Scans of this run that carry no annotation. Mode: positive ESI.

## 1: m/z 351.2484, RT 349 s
++++ (over 60%): 351.247
+++ (25 to 60%): 122.999
++ (5 to 25%): 183.075 / 188.093 / 194.115 / 207.095 / 317.208 / 342.678 / 349.186 / 349.265

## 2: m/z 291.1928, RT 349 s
++++ (over 60%): 291.191
++ (5 to 25%): 165.089 / 165.137 / 275.166 / 275.192
+ (up to 5%): 125.098 / 149.103 / 151.111 / 153.093 / 175.113

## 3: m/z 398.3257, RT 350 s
++++ (over 60%): 398.325
++ (5 to 25%): 85.028 / 164.046 / 339.257 / 396.281
+ (up to 5%): 146.042 / 164.061 / 340.257 / 380.233 / 396.325

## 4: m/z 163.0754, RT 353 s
++++ (over 60%): 163.073
+++ (25 to 60%): 105.031
++ (5 to 25%): 91.054 / 93.065 / 131.051 / 135.117

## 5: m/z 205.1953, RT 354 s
++++ (over 60%): 121.101
+++ (25 to 60%): 91.059 / 107.086 / 108.090 / 123.115 / 135.120 / 170.075 / 188.159

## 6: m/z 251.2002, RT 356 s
++++ (over 60%): 125.101 / 149.099 / 151.150 / 233.191
+++ (25 to 60%): 97.107 / 135.114 / 151.127 / 153.132 / 171.096 / 181.125

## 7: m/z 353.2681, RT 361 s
++++ (over 60%): 353.267
+++ (25 to 60%): 183.136 / 251.234 / 351.217
++ (5 to 25%): 98.979 / 109.102 / 135.121 / 141.129 / 153.128 / 184.140

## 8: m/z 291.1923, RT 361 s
++++ (over 60%): 291.191
++ (5 to 25%): 163.110 / 166.133 / 193.125 / 247.199 / 272.225 / 275.203
+ (up to 5%): 95.052 / 161.128 / 285.136

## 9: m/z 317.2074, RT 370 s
++++ (over 60%): 149.061
++ (5 to 25%): 105.038 / 110.104 / 148.047 / 149.017 / 150.062 / 201.139 / 262.140 / 263.233 / 313.177

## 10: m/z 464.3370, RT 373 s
++++ (over 60%): 464.335
+++ (25 to 60%): 227.201
++ (5 to 25%): 97.098 / 228.203 / 275.198 / 277.212 / 292.224 / 293.215
+ (up to 5%): 137.098 / 247.203

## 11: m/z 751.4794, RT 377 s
++++ (over 60%): 751.479
++ (5 to 25%): 227.200
+ (up to 5%): 133.083 / 177.102 / 228.203 / 240.155 / 309.185 / 311.225 / 439.248 / 748.457

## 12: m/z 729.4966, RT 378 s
++++ (over 60%): 227.200
++ (5 to 25%): 177.112 / 228.201 / 729.493
+ (up to 5%): 133.086 / 221.139 / 223.140 / 228.158 / 382.247 / 726.466

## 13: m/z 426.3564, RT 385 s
++++ (over 60%): 426.355
++ (5 to 25%): 85.026 / 132.105 / 164.060 / 223.166 / 291.201 / 297.237 / 424.312
+ (up to 5%): 112.081 / 406.307

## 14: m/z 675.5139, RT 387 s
++++ (over 60%): 379.279
++ (5 to 25%): 293.203 / 323.227 / 337.103 / 365.141 / 379.154 / 380.158 / 380.286 / 381.295 / 673.405

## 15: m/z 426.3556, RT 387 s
++++ (over 60%): 426.359
++ (5 to 25%): 85.031 / 98.984 / 99.075 / 146.042 / 285.137 / 312.126 / 352.275 / 409.256 / 424.196

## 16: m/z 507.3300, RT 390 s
++++ (over 60%): 507.329
+++ (25 to 60%): 505.321
++ (5 to 25%): 125.092 / 195.098 / 211.094 / 227.201 / 251.132 / 319.213 / 489.361 / 504.356

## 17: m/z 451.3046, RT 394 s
++++ (over 60%): 311.181 / 451.301
+++ (25 to 60%): 123.079 / 137.055 / 167.076 / 221.114 / 291.190 / 449.301
++ (5 to 25%): 279.234 / 431.302

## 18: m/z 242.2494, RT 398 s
++++ (over 60%): 242.249
++ (5 to 25%): 88.079
+ (up to 5%): 88.064 / 95.076 / 112.107 / 116.108

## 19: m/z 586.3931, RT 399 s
++++ (over 60%): 586.396
+++ (25 to 60%): 198.112 / 210.115
++ (5 to 25%): 166.127 / 192.103 / 199.108 / 228.130 / 306.158 / 308.216 / 470.281

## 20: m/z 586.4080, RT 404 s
++++ (over 60%): 138.069 / 165.126 / 166.121 / 227.132 / 239.234 / 255.230 / 263.233 / 275.184 / 583.357 / 583.390

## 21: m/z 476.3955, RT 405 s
++++ (over 60%): 282.279
+++ (25 to 60%): 476.393
++ (5 to 25%): 238.168 / 283.279

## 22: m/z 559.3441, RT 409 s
++++ (over 60%): 559.340
++ (5 to 25%): 157.094 / 163.102 / 201.139 / 211.124 / 227.205 / 261.106 / 293.216 / 556.384 / 557.360

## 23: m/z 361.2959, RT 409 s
++++ (over 60%): 343.290
+++ (25 to 60%): 163.073 / 344.297
++ (5 to 25%): 87.041 / 95.085 / 109.090 / 112.081 / 164.070 / 239.209 / 257.250

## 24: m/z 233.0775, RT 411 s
++++ (over 60%): 233.076
++ (5 to 25%): 105.037 / 133.076 / 151.149 / 163.073 / 165.012 / 217.198
+ (up to 5%): 95.090

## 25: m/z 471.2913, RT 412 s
++++ (over 60%): 471.289
++ (5 to 25%): 143.106
+ (up to 5%): 125.091 / 188.086 / 229.143 / 245.127 / 296.226 / 468.365 / 469.318 / 469.366

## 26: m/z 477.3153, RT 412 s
++++ (over 60%): 335.218 / 477.316
+++ (25 to 60%): 247.127
++ (5 to 25%): 167.069 / 183.101 / 207.078 / 227.201 / 317.203 / 318.199 / 336.226

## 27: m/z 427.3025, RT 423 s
++++ (over 60%): 427.304
++ (5 to 25%): 146.085 / 165.133 / 195.058 / 213.065 / 269.145 / 293.213 / 323.299 / 411.295 / 425.331

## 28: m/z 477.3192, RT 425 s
++++ (over 60%): 249.149
+++ (25 to 60%): 337.232 / 477.319
++ (5 to 25%): 143.105 / 183.099 / 211.102 / 247.125 / 263.161 / 319.225 / 335.216

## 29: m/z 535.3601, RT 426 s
++++ (over 60%): 207.136 / 535.356
+++ (25 to 60%): 249.146 / 267.151 / 298.138
++ (5 to 25%): 165.089 / 251.119 / 253.103 / 268.164 / 533.341

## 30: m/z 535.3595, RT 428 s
++++ (over 60%): 207.136 / 535.359
+++ (25 to 60%): 251.128 / 253.105 / 267.157 / 298.142 / 533.341 / 533.387
++ (5 to 25%): 207.105 / 255.231

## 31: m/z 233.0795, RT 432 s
++++ (over 60%): 233.076
++ (5 to 25%): 113.955 / 161.104 / 204.135
+ (up to 5%): 76.934 / 117.059

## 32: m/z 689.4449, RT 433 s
++++ (over 60%): 337.098 / 689.448
++ (5 to 25%): 163.080 / 227.199 / 239.124 / 279.206 / 293.217 / 338.116 / 687.402 / 687.457

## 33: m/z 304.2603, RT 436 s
++++ (over 60%): 304.257
++ (5 to 25%): 89.026 / 107.086 / 187.132 / 270.244 / 276.237 / 287.166 / 289.183
+ (up to 5%): 249.147 / 287.247

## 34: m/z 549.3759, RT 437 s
++++ (over 60%): 549.373
++ (5 to 25%): 531.356 / 547.362
+ (up to 5%): 271.153 / 321.260 / 321.287 / 337.108 / 337.233 / 532.371 / 533.366

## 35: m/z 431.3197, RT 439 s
++++ (over 60%): 167.075 / 297.242
+++ (25 to 60%): 163.114 / 170.060 / 170.080 / 269.208 / 279.228 / 301.209 / 333.984 / 415.313

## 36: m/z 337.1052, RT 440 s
++++ (over 60%): 337.104
++ (5 to 25%): 265.252
+ (up to 5%): 113.081 / 129.063 / 135.115 / 143.108 / 163.105 / 266.260 / 319.228 / 335.340

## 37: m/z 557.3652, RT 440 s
++++ (over 60%): 557.365
++ (5 to 25%): 209.140 / 227.166 / 339.293 / 555.409
+ (up to 5%): 159.117 / 272.132 / 339.220 / 537.344 / 537.373

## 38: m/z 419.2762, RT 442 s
++++ (over 60%): 275.198
++ (5 to 25%): 109.090 / 167.064 / 221.115 / 221.189 / 276.200 / 303.230 / 401.303 / 417.300
+ (up to 5%): 401.345

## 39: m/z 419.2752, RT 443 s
++++ (over 60%): 275.199
++ (5 to 25%): 167.067 / 276.200 / 310.313 / 311.313
+ (up to 5%): 247.161 / 275.112 / 303.222

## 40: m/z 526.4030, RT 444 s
++++ (over 60%): 229.143 / 337.274 / 507.365 / 526.407
+++ (25 to 60%): 508.369
++ (5 to 25%): 211.135 / 230.150 / 261.222 / 279.229 / 338.277

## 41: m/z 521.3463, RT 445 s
++++ (over 60%): 255.231 / 519.362
+++ (25 to 60%): 229.135 / 236.131 / 321.279 / 507.355
++ (5 to 25%): 157.049 / 209.036 / 243.153 / 387.333

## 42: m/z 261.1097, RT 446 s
++++ (over 60%): 261.108
++ (5 to 25%): 111.039 / 245.227 / 259.250
+ (up to 5%): 109.104 / 235.064

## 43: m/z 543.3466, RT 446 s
++++ (over 60%): 543.347
+ (up to 5%): 137.044 / 167.067 / 255.170 / 261.134 / 337.109 / 339.298 / 340.280 / 508.381 / 541.372

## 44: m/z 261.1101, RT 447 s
++++ (over 60%): 261.110
++ (5 to 25%): 95.086 / 139.057 / 207.178 / 214.135 / 220.086
+ (up to 5%): 245.218

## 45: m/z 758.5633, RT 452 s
++++ (over 60%): 283.250 / 758.557
+++ (25 to 60%): 207.103 / 213.100 / 283.214 / 284.250 / 301.211 / 441.312 / 756.493
++ (5 to 25%): 306.146

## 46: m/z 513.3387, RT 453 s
++++ (over 60%): 513.338
++ (5 to 25%): 157.086 / 275.115 / 295.233 / 339.279 / 493.313 / 496.381 / 510.341 / 511.338 / 511.379

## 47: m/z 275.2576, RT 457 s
++++ (over 60%): 257.248
+++ (25 to 60%): 95.087 / 107.078 / 146.057 / 233.141 / 239.182 / 257.173 / 258.228 / 259.219 / 275.257

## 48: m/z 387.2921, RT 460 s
++++ (over 60%): 105.037 / 123.047
+++ (25 to 60%): 283.264
++ (5 to 25%): 85.065 / 106.038 / 387.292
+ (up to 5%): 124.040

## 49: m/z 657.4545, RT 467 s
++++ (over 60%): 657.455
++ (5 to 25%): 98.987 / 133.100 / 279.239 / 283.143 / 305.160 / 376.212 / 654.559 / 655.449 / 655.494

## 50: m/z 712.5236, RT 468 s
++++ (over 60%): 297.280 / 710.502 / 712.514
+++ (25 to 60%): 98.981 / 226.194 / 227.199 / 228.205 / 291.202 / 366.269 / 410.292

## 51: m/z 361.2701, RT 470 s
++++ (over 60%): 361.272
++ (5 to 25%): 89.029 / 105.030 / 163.075 / 263.205 / 267.272
+ (up to 5%): 236.152 / 285.287 / 357.206 / 359.289

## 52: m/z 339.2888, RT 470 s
++++ (over 60%): 337.106
+++ (25 to 60%): 279.229
++ (5 to 25%): 93.070 / 151.154 / 163.143 / 245.224 / 263.238 / 280.237 / 337.304 / 339.290

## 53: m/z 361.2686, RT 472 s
++++ (over 60%): 361.269
+++ (25 to 60%): 163.069
++ (5 to 25%): 99.110 / 105.033 / 106.038 / 187.129 / 245.027 / 249.261 / 334.059 / 342.314

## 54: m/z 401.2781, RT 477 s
++++ (over 60%): 401.279
++ (5 to 25%): 399.303
+ (up to 5%): 127.111 / 151.116 / 161.125 / 219.201 / 261.125 / 365.221 / 385.225 / 393.273

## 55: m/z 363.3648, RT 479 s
++++ (over 60%): 363.364
++ (5 to 25%): 361.344 / 361.384
+ (up to 5%): 95.103 / 148.127 / 157.138 / 159.032 / 243.147 / 256.264 / 324.372

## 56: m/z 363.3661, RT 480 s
++++ (over 60%): 363.364
++ (5 to 25%): 126.088 / 163.141 / 200.168 / 361.269 / 361.337 / 361.358
+ (up to 5%): 226.076 / 227.184 / 347.251

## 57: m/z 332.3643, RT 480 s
++++ (over 60%): 332.365
++ (5 to 25%): 166.095 / 179.009 / 219.215 / 239.180
+ (up to 5%): 149.064 / 149.099 / 315.180

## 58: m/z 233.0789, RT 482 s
++++ (over 60%): 233.075
++ (5 to 25%): 232.972 / 233.031
+ (up to 5%): 233.405 / 233.572

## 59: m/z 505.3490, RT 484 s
++++ (over 60%): 121.099 / 153.120 / 165.106 / 195.125 / 225.113 / 267.156 / 296.264 / 487.311 / 502.389 / 503.350

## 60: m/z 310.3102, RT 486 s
++++ (over 60%): 310.307
++ (5 to 25%): 99.077 / 107.091 / 158.111 / 165.130 / 181.128 / 227.144 / 279.241 / 293.167 / 293.199

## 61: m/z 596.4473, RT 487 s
++++ (over 60%): 311.293 / 596.445
++ (5 to 25%): 246.153 / 279.212 / 296.200 / 296.223 / 312.294 / 578.471 / 593.467 / 594.415

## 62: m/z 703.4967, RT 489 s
++++ (over 60%): 703.495
++ (5 to 25%): 419.221 / 701.466 / 701.516
+ (up to 5%): 159.116 / 184.070 / 255.205 / 334.201 / 365.136 / 445.370

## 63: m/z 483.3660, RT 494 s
++++ (over 60%): 483.361
++ (5 to 25%): 97.070 / 157.124 / 199.113 / 228.225 / 269.249 / 313.282 / 323.293 / 481.320 / 481.360

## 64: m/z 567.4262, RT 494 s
++++ (over 60%): 323.292
+++ (25 to 60%): 267.158 / 268.162 / 279.228 / 285.176 / 311.286 / 531.396 / 564.386 / 565.396 / 565.441

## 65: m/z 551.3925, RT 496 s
++++ (over 60%): 551.392
+++ (25 to 60%): 311.298
++ (5 to 25%): 189.129 / 193.118 / 211.106 / 277.212 / 279.157 / 548.398 / 549.347 / 549.432

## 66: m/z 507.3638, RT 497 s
++++ (over 60%): 507.362
+++ (25 to 60%): 107.054 / 213.158 / 235.136 / 361.274 / 504.337 / 505.331 / 505.405
++ (5 to 25%): 183.076 / 246.163

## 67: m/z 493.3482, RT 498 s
++++ (over 60%): 491.365 / 493.343
+++ (25 to 60%): 109.099 / 131.090 / 155.024 / 167.071 / 214.111 / 221.115 / 323.267 / 477.371

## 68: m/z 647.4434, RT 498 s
++++ (over 60%): 645.471 / 647.451
+++ (25 to 60%): 291.195
++ (5 to 25%): 171.131 / 191.111 / 227.196 / 292.194 / 333.208 / 337.090 / 631.495

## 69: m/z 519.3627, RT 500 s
++++ (over 60%): 519.364
++ (5 to 25%): 517.344 / 517.385
+ (up to 5%): 171.131 / 197.088 / 213.167 / 235.104 / 243.160 / 278.225 / 306.233

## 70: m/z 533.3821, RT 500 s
++++ (over 60%): 533.379
++ (5 to 25%): 195.101 / 251.213 / 531.343
+ (up to 5%): 211.112 / 269.221 / 295.153 / 323.280 / 324.310 / 531.397

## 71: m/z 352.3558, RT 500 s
++++ (over 60%): 352.356
++ (5 to 25%): 88.074 / 88.111 / 98.983 / 170.156 / 195.176 / 275.259 / 279.240 / 312.321 / 335.244

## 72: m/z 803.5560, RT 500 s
++++ (over 60%): 803.546
+++ (25 to 60%): 801.592
++ (5 to 25%): 212.144 / 227.206 / 293.209 / 337.101 / 800.568 / 801.548
+ (up to 5%): 277.195 / 476.385

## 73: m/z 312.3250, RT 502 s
++++ (over 60%): 312.322
++ (5 to 25%): 102.093 / 109.106 / 149.057 / 176.122 / 187.107 / 227.137 / 275.193 / 293.095 / 293.294

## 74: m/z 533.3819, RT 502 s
++++ (over 60%): 533.379
+++ (25 to 60%): 321.278 / 531.368
++ (5 to 25%): 145.090 / 179.101 / 214.074 / 264.182 / 294.156 / 531.323 / 531.442

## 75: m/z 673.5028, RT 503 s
++++ (over 60%): 117.089 / 671.451 / 671.482
+++ (25 to 60%): 159.130 / 233.173 / 249.135 / 291.206 / 389.245 / 558.421 / 639.433

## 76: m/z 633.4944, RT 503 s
++++ (over 60%): 337.279 / 631.419
+++ (25 to 60%): 221.120 / 263.224 / 295.233 / 321.272 / 349.207 / 616.489 / 617.516 / 631.484

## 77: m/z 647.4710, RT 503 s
++++ (over 60%): 645.479 / 647.469
+++ (25 to 60%): 644.447
++ (5 to 25%): 229.141 / 249.147 / 293.187 / 293.212 / 337.110 / 505.347 / 629.462

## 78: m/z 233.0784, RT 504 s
++++ (over 60%): 233.081
++ (5 to 25%): 233.027 / 233.055 / 233.175

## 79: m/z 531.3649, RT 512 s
++++ (over 60%): 493.391 / 531.367
+++ (25 to 60%): 97.036 / 175.132 / 191.129 / 225.142 / 251.232 / 323.140 / 338.269 / 480.380

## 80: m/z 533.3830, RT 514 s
++++ (over 60%): 531.370 / 533.377
+++ (25 to 60%): 531.333
++ (5 to 25%): 149.140 / 155.123 / 217.195 / 221.163 / 284.221 / 323.286 / 515.428

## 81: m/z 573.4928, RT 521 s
++++ (over 60%): 573.488
++ (5 to 25%): 199.135 / 277.213 / 290.183 / 293.211 / 365.142 / 399.329 / 403.358 / 570.486 / 571.457

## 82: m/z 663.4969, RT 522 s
++++ (over 60%): 171.141 / 255.230
+++ (25 to 60%): 199.171 / 200.182 / 227.201 / 256.237 / 661.470 / 661.499
++ (5 to 25%): 211.137 / 661.546

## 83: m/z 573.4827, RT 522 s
++++ (over 60%): 573.487
++ (5 to 25%): 159.116 / 189.166 / 260.254 / 293.180 / 317.175 / 337.110 / 389.312 / 555.474 / 571.426

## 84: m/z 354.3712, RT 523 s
++++ (over 60%): 354.369
++ (5 to 25%): 284.297 / 338.192
+ (up to 5%): 139.116 / 156.087 / 157.105 / 285.284 / 313.292 / 335.190 / 352.368

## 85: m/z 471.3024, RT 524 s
++++ (over 60%): 213.148
++ (5 to 25%): 191.037 / 233.077 / 239.213 / 297.271 / 316.185 / 337.098 / 456.290 / 468.339 / 469.219

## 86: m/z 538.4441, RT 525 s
++++ (over 60%): 253.177 / 269.195 / 323.295 / 538.439
+++ (25 to 60%): 170.155 / 198.135 / 245.139 / 251.214 / 254.177 / 536.421

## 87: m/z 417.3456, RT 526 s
++++ (over 60%): 135.090
+++ (25 to 60%): 137.133 / 346.341
++ (5 to 25%): 153.088 / 363.206 / 389.837 / 397.212 / 415.195 / 415.249 / 415.348

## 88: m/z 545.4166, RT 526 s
++++ (over 60%): 545.417
++ (5 to 25%): 105.078 / 247.136 / 263.161 / 291.197 / 293.172 / 404.726 / 420.307 / 433.335 / 543.384

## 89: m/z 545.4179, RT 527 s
++++ (over 60%): 545.411
++ (5 to 25%): 198.144 / 199.166 / 263.164 / 263.203 / 264.198 / 266.176 / 291.200 / 308.213 / 543.401

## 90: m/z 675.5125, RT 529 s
++++ (over 60%): 675.515
+++ (25 to 60%): 673.494
++ (5 to 25%): 169.118 / 261.177 / 302.200 / 335.238 / 337.094 / 365.134 / 377.250 / 672.502

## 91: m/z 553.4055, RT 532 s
++++ (over 60%): 553.398
++ (5 to 25%): 144.115 / 194.144 / 196.101 / 255.234 / 383.335 / 409.367 / 535.393 / 550.585 / 550.623

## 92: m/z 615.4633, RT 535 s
++++ (over 60%): 615.458
++ (5 to 25%): 105.070 / 321.283 / 322.268 / 333.212 / 335.256 / 379.273 / 612.404 / 613.448 / 613.493

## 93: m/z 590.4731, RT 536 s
++++ (over 60%): 590.478
+++ (25 to 60%): 293.249
++ (5 to 25%): 159.092 / 173.115 / 192.135 / 259.208 / 293.216 / 309.251 / 337.279 / 588.413

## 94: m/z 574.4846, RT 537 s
++++ (over 60%): 574.482
++ (5 to 25%): 125.098 / 130.049 / 133.104 / 178.158 / 261.115 / 291.183 / 296.227 / 297.280 / 572.458

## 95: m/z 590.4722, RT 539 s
++++ (over 60%): 211.133 / 277.198 / 293.196 / 293.225 / 295.226 / 295.262 / 309.242 / 338.273 / 590.473
+++ (25 to 60%): 337.275

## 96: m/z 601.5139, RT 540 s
++++ (over 60%): 601.512
++ (5 to 25%): 117.071 / 203.174 / 281.257 / 323.260 / 408.383 / 414.346 / 485.417 / 547.425 / 598.435

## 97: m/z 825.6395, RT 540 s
++++ (over 60%): 825.643
+++ (25 to 60%): 227.198
++ (5 to 25%): 228.209 / 229.203 / 283.264 / 284.253 / 757.494 / 757.529 / 757.581 / 758.542

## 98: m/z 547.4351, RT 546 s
++++ (over 60%): 547.433
+++ (25 to 60%): 291.193
+ (up to 5%): 137.136 / 277.221 / 279.229 / 292.169 / 292.198 / 295.227 / 319.220 / 507.010

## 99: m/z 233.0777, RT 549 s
++++ (over 60%): 233.078
++ (5 to 25%): 233.115

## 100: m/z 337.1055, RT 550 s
++++ (over 60%): 337.105
+ (up to 5%): 114.079 / 149.064 / 157.157 / 165.148 / 283.275 / 303.291 / 321.314 / 335.115 / 335.180

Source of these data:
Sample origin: Homo sapiens
Acquired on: maXis
Study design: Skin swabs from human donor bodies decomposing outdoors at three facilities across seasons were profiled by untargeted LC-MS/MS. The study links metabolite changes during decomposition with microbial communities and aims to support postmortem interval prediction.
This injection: method: reverse phase C18, positive ESI, maXis II; clinical group: deceased; extract: 80% methanol; treatment: decomposition of donor body outdoors; material: skin swab
Title: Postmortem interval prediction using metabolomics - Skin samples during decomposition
